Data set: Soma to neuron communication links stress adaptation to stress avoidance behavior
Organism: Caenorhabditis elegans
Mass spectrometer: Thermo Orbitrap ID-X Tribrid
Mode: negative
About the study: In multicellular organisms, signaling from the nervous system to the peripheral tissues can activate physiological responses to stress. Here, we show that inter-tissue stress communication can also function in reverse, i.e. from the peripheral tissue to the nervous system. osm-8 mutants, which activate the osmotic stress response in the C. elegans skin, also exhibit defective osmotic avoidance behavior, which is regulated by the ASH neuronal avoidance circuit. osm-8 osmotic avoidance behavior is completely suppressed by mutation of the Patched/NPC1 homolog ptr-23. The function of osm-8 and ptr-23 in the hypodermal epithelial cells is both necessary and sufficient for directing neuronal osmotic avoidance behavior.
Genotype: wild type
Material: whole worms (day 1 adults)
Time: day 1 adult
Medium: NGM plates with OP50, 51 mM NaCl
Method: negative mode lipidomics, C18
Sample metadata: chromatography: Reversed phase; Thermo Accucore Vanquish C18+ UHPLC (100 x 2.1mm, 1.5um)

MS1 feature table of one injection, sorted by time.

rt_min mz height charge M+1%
9.69 764.544 5.8e5 1 49
9.69 643.515 3.4e5 - -
9.69 643.457 8.5e4 - -
9.69 685.480 6.2e4 - -
9.69 767.485 5.5e4 - -
9.71 760.512 2.8e5 1 50
9.71 739.539 2.6e5 - -
9.71 737.495 2.0e5 1 24
9.71 788.544 8.4e4 - -
9.71 778.538 5.2e4 - -
9.74 795.517 1.2e5 1 43
9.74 934.578 8.1e4 - -
9.74 884.562 6.5e4 - -
9.77 816.552 1.2e5 1 64
9.77 329.197 9.0e4 - -
9.77 273.171 5.9e4 - -
9.79 535.276 1.2e5 - -
9.79 806.533 1.2e5 1 46
9.79 735.498 9.9e4 - -
9.82 752.523 5.8e5 1 41
9.82 878.590 2.4e5 1 46
9.82 922.578 1.2e5 1 67
9.84 764.523 5.1e5 1 44
9.84 755.486 1.6e5 1 49
9.84 742.538 1.0e5 1 44
9.84 501.416 6.7e4 - -
9.84 876.574 6.3e4 1 81
9.84 301.093 5.1e4 - -
9.87 747.496 4.2e5 1 40
9.87 772.512 2.9e5 - -
9.87 681.473 7.3e4 - -
9.87 485.312 5.5e4 - -
9.89 700.323 1.4e5 - -
9.89 972.593 1.2e5 1 71
9.89 272.122 5.9e4 - -
9.92 643.515 3.3e5 1 48
9.92 739.479 1.2e5 - -
9.92 797.533 6.7e4 - -
9.92 873.544 5.8e4 - -
9.94 740.523 1.2e5 - -
9.94 946.577 5.8e4 - -
9.94 733.525 5.4e4 - -
9.97 314.010 5.2e4 - -
10.00 686.476 3.0e5 - -
10.00 788.523 2.5e5 1 48
10.00 897.547 8.3e4 - -
10.00 796.549 8.0e4 - -
10.00 834.528 5.5e4 - -
10.02 451.218 5.5e4 - -
10.05 810.528 2.0e5 1 44
10.05 750.507 1.8e5 - -
10.05 761.580 1.7e5 1 48
10.05 730.502 1.5e5 - -
10.05 884.562 5.2e4 - -
10.07 766.538 5.4e5 1 57
10.07 818.494 1.5e5 1 38
10.07 808.513 1.2e5 - -
10.07 1480.039 9.9e4 - -
10.07 529.265 6.1e4 - -
10.10 733.502 1.9e5 1 31
10.10 669.473 1.6e5 1 44
10.10 776.523 1.3e5 - -
10.10 1473.991 1.2e5 1 64
10.10 848.543 8.7e4 - -
10.10 731.386 8.6e4 1 52
10.10 585.293 7.8e4 - -
10.10 375.238 6.4e4 - -
10.10 591.338 5.8e4 - -
10.10 561.328 5.7e4 - -
10.10 399.311 5.3e4 - -
10.10 455.301 5.2e4 - -
10.12 778.538 4.5e5 1 46
10.12 756.517 3.7e5 1 42
10.12 789.609 1.4e5 1 51
10.12 1322.827 1.1e5 - -
10.12 661.344 6.1e4 - -
10.12 659.513 5.5e4 - -
10.15 648.324 2.8e5 1 41
10.15 569.296 1.2e5 - -
10.15 762.545 1.0e5 - -
10.15 699.321 8.9e4 - -
10.15 667.332 7.2e4 - -
10.15 621.305 6.6e4 - -
10.15 420.231 5.4e4 - -
10.17 711.496 3.6e5 - -
10.17 759.517 3.0e5 - -
10.17 1348.843 2.2e5 1 73
10.17 589.322 1.3e5 - -
10.17 455.337 7.0e4 - -
10.17 427.270 6.8e4 - -
10.17 274.101 6.7e4 - -
10.17 357.264 6.0e4 - -
10.20 844.510 1.7e5 1 42
10.20 798.528 1.7e5 1 39
10.20 762.461 1.5e5 - -
10.20 673.481 9.5e4 - -
10.20 817.579 7.7e4 - -
10.20 467.374 6.3e4 - -
10.22 779.485 1.7e5 1 57
10.22 474.286 5.2e4 - -
10.25 702.474 1.3e5 1 66
10.25 838.559 1.3e5 1 43
10.25 724.514 7.9e4 - -
10.25 935.581 7.2e4 - -
10.25 605.317 5.3e4 - -
10.27 705.473 3.0e5 1 57
10.27 722.464 1.8e5 1 58
10.27 707.489 1.3e5 1 42
10.27 781.503 1.2e5 1 57
10.27 836.543 9.0e4 1 63
10.27 410.364 8.2e4 - -
10.27 695.445 7.9e4 - -
10.27 825.543 7.6e4 - -
10.27 501.234 7.4e4 - -
10.27 274.138 7.3e4 - -
10.27 809.515 6.6e4 - -
10.27 471.332 5.7e4 - -
10.30 792.566 6.2e4 - -
10.30 411.238 5.5e4 - -
10.33 816.553 2.0e5 1 60
10.33 740.513 1.6e5 - -
10.33 861.549 1.5e5 1 59
10.33 341.197 1.1e5 - -
10.33 273.171 6.4e4 - -
10.33 505.229 5.4e4 - -
10.35 754.536 5.9e4 - -
10.35 591.339 5.8e4 - -
10.35 257.240 5.8e4 - -
10.38 897.548 1.4e5 1 51
10.38 748.512 1.3e5 1 63
10.38 685.481 5.9e4 - -
10.38 515.322 5.7e4 - -
10.40 297.047 9.2e4 - -
10.43 724.491 3.1e5 1 45
10.43 313.078 2.7e5 - -
10.43 791.591 1.1e5 1 50
10.43 271.228 7.5e4 - -
10.45 948.593 2.1e5 1 54
10.45 849.620 1.4e5 1 52
10.45 796.549 5.8e4 - -
10.48 787.630 4.7e5 1 57
10.48 760.512 2.6e5 1 55
10.48 728.523 2.3e5 1 43
10.48 643.552 9.1e4 - -
10.48 764.544 8.8e4 - -
10.50 700.323 2.8e5 1 34
10.53 766.538 5.2e5 1 47
10.53 598.305 1.4e5 1 46
10.53 742.539 8.8e4 - -
10.55 421.329 1.1e5 - -
10.55 735.496 9.6e4 - -
10.58 573.473 7.2e4 - -
10.58 794.533 6.3e4 - -
10.60 776.523 4.5e5 1 55
10.60 499.473 2.9e5 1 47
10.60 371.134 5.2e4 - -
10.63 910.578 1.5e5 1 51
10.63 814.559 1.5e5 1 48
10.66 688.492 4.7e5 1 43
10.66 795.646 8.4e4 - -
10.66 403.270 7.0e4 - -
10.68 885.548 1.7e5 - -
10.68 657.530 8.5e4 - -
10.68 872.561 6.0e4 - -
10.71 671.546 5.6e5 1 45
10.71 754.538 2.9e5 1 43
10.71 782.533 1.2e5 1 44
10.73 707.489 2.6e5 1 47
10.73 743.486 1.5e5 - -
10.73 798.528 1.5e5 1 50
10.76 662.476 1.4e5 - -
10.76 737.512 1.2e5 - -
10.78 744.518 3.2e5 1 49
10.78 820.510 9.7e4 - -
10.78 469.317 5.6e4 - -
10.78 499.255 5.4e4 - -
10.81 770.533 5.5e5 1 49
10.81 747.517 1.5e5 1 44
10.81 898.577 1.0e5 - -
10.81 456.405 8.8e4 - -
10.81 1496.070 6.3e4 - -
10.81 272.122 5.3e4 - -
10.83 443.192 7.1e4 - -
10.83 467.447 6.6e4 - -
10.83 416.237 6.4e4 - -
10.83 445.280 6.1e4 - -
10.83 820.549 5.8e4 - -
10.83 455.301 5.5e4 - -
10.83 411.202 5.5e4 - -
10.83 561.328 5.5e4 - -
10.86 778.559 8.9e4 1 56
10.86 380.353 7.9e4 - -
10.86 309.280 5.2e4 - -
10.88 836.543 1.3e5 - -
10.88 600.520 1.0e5 - -
10.88 850.596 6.8e4 - -
10.88 497.384 5.4e4 - -
10.91 374.190 7.7e4 - -
10.91 758.533 6.3e4 - -
10.93 840.575 5.2e5 1 63
